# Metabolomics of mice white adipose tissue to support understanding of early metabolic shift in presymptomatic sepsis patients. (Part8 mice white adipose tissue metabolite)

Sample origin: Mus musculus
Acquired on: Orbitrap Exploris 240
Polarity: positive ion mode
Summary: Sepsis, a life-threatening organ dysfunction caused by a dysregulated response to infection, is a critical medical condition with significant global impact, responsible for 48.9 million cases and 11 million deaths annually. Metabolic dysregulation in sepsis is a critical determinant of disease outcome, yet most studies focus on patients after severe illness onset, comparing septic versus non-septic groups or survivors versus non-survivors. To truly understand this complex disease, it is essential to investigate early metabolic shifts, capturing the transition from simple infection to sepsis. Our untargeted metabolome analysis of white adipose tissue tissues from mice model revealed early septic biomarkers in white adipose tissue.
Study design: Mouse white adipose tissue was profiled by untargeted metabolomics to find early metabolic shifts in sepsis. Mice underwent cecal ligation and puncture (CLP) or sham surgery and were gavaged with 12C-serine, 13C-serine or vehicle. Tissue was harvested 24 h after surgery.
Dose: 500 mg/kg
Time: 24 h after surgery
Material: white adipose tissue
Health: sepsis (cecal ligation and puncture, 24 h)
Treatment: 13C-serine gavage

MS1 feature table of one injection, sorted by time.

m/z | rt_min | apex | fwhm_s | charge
345.225 | 5.34 | 1.8e5 | 3 | -
602.350 | 5.34 | 1.7e5 | 3 | -
808.987 | 5.34 | 1.7e5 | 3 | -
523.783 | 5.34 | 1.6e5 | 3 | 2
543.999 | 5.34 | 1.3e5 | 4 | 3
154.025 | 5.34 | 1.3e5 | 3 | -
446.016 | 5.36 | 6.7e5 | 3 | -
215.139 | 5.36 | 6.1e5 | 5 | 1
368.073 | 5.36 | 6.0e5 | 3 | -
311.124 | 5.36 | 4.4e5 | 3 | -
292.133 | 5.36 | 4.1e5 | 3 | -
359.229 | 5.36 | 4.0e5 | 3 | -
445.195 | 5.36 | 4.0e5 | 3 | 2
389.251 | 5.36 | 4.0e5 | 3 | -
293.113 | 5.36 | 3.2e5 | 3 | -
171.113 | 5.36 | 2.8e5 | 3 | -
69.034 | 5.36 | 2.7e5 | 3 | -
338.859 | 5.36 | 2.4e5 | 3 | -
276.108 | 5.36 | 2.4e5 | 10 | -
113.002 | 5.36 | 2.1e5 | 3 | -
391.237 | 5.36 | 1.4e5 | 4 | -
290.160 | 5.37 | 1.3e6 | 3 | -
80.049 | 5.37 | 7.7e5 | 110 | -
235.658 | 5.37 | 6.1e5 | 3 | -
567.005 | 5.37 | 5.2e5 | 3 | 3
352.198 | 5.37 | 5.1e5 | 3 | -
201.123 | 5.37 | 4.2e5 | 3 | -
279.134 | 5.37 | 3.3e5 | 3 | -
563.005 | 5.37 | 2.9e5 | 3 | 3
250.144 | 5.37 | 2.5e5 | 7 | -
445.008 | 5.37 | 2.5e5 | 3 | -
119.959 | 5.37 | 1.7e5 | 113 | -
397.748 | 5.37 | 1.6e5 | 3 | -
416.262 | 5.38 | 4.8e5 | 3 | -
276.180 | 5.38 | 3.9e5 | 3 | -
290.171 | 5.38 | 3.3e5 | 3 | -
577.280 | 5.38 | 3.1e5 | 3 | 2
376.682 | 5.38 | 3.0e5 | 3 | 2
477.257 | 5.38 | 2.4e5 | 3 | -
104.963 | 5.38 | 1.8e5 | 148 | -
381.177 | 5.38 | 1.6e5 | 3 | -
322.143 | 5.38 | 1.4e5 | 3 | -
303.145 | 5.39 | 1.0e6 | 3 | 1
624.711 | 5.39 | 5.9e5 | 3 | 3
220.146 | 5.39 | 3.9e5 | 3 | -
488.247 | 5.39 | 2.9e5 | 3 | -
730.853 | 5.39 | 1.7e5 | 3 | -
468.785 | 5.39 | 1.6e5 | 3 | 2
151.062 | 5.39 | 1.5e5 | 3 | -
331.234 | 5.39 | 1.5e5 | 2 | -
222.143 | 5.39 | 1.3e5 | 3 | -
294.181 | 5.40 | 9.0e5 | 3 | 1
519.259 | 5.40 | 4.3e5 | 3 | -
150.055 | 5.40 | 4.0e5 | 3 | -
459.252 | 5.40 | 3.3e5 | 3 | -
101.060 | 5.40 | 2.2e5 | 7 | -
182.081 | 5.40 | 1.3e5 | 4 | -
375.235 | 5.41 | 5.3e5 | 3 | -
397.172 | 5.41 | 4.0e5 | 3 | -
584.297 | 5.41 | 1.5e5 | 3 | -
490.764 | 5.41 | 1.3e5 | 3 | 2
199.108 | 5.42 | 8.7e5 | 3 | -
403.267 | 5.42 | 5.6e5 | 3 | -
411.745 | 5.42 | 5.4e5 | 3 | 2
453.248 | 5.42 | 1.7e5 | 3 | -
404.214 | 5.42 | 1.6e5 | 3 | -
239.043 | 5.44 | 7.3e5 | 3 | -
144.065 | 5.44 | 6.1e5 | 3 | -
99.044 | 5.44 | 3.4e5 | 4 | -
391.896 | 5.44 | 2.5e5 | 3 | -
452.251 | 5.44 | 2.2e5 | 3 | -
466.775 | 5.44 | 2.1e5 | 3 | -
146.081 | 5.44 | 1.9e5 | 3 | -
372.703 | 5.44 | 1.4e5 | 3 | 2
76.039 | 5.44 | 1.3e5 | 4 | -
282.142 | 5.44 | 1.3e5 | 3 | -
127.050 | 5.45 | 1.2e6 | 3 | -
309.161 | 5.45 | 8.9e5 | 3 | 2
235.111 | 5.45 | 7.7e5 | 3 | -
298.115 | 5.45 | 5.0e5 | 3 | -
193.026 | 5.45 | 3.7e5 | 3 | -
437.004 | 5.45 | 3.3e5 | 3 | -
393.250 | 5.45 | 2.4e5 | 3 | -
167.082 | 5.45 | 2.3e5 | 3 | -
388.255 | 5.45 | 1.5e5 | 3 | -
443.280 | 5.46 | 5.8e5 | 3 | -
457.762 | 5.46 | 5.1e5 | 3 | 2
274.091 | 5.46 | 4.5e5 | 3 | -
116.071 | 5.46 | 4.1e5 | 4 | -
430.217 | 5.46 | 3.6e5 | 3 | -
318.202 | 5.46 | 3.3e5 | 3 | -
334.186 | 5.46 | 2.3e5 | 3 | -
88.112 | 5.46 | 2.1e5 | 3 | -
296.116 | 5.46 | 1.9e5 | 3 | -
213.036 | 5.46 | 1.8e5 | 3 | -
343.099 | 5.46 | 1.7e5 | 3 | -
615.036 | 5.46 | 1.5e5 | 3 | -
465.292 | 5.47 | 9.6e5 | 3 | 2
281.113 | 5.47 | 8.7e5 | 3 | -
288.203 | 5.47 | 6.6e5 | 3 | -
